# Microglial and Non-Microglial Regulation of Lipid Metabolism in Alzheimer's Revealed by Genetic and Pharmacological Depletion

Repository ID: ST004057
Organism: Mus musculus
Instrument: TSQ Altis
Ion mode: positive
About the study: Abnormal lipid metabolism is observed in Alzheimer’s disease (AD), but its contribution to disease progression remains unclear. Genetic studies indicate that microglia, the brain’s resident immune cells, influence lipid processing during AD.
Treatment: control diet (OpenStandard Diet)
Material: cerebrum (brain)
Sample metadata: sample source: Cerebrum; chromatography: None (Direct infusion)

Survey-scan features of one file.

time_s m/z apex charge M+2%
365 888.5 2.9e5 - -
365 950.7 2.5e5 1 -
365 743.5 2.5e5 - -
365 712.1 1.9e5 - -
365 877.6 1.7e5 - -
365 889.9 1.6e5 - -
365 886.2 1.4e5 1 -
365 940.5 1.2e5 - -
365 608.9 1.2e5 - -
365 853.5 1.1e5 - -
365 996.7 1.1e5 - -
365 989.1 1.1e5 - -
365 911.0 9.8e4 - -
366 659.5 6.6e5 1 -
366 824.6 2.8e5 - -
366 747.1 2.5e5 - -
366 600.9 1.8e5 - -
366 924.6 1.5e5 - -
366 826.0 1.3e5 - -
366 971.7 1.2e5 - -
366 677.9 1.2e5 - -
366 882.8 1.1e5 - -
366 966.7 9.4e4 - -
366 687.2 4.6e5 - -
366 927.6 3.3e5 - -
366 687.8 2.8e5 - -
366 850.7 1.9e5 1 -
366 713.9 1.7e5 - -
366 885.3 1.5e5 - -
366 955.2 1.2e5 - -
366 875.2 1.1e5 - -
366 935.0 1.0e5 - -
366 930.8 9.9e4 - -
366 864.9 9.9e4 - -
366 983.4 9.6e4 - -
366 947.3 9.2e4 - -
367 717.6 2.9e5 - -
367 745.0 2.4e5 - -
367 718.1 2.0e5 - -
367 716.9 2.0e5 - -
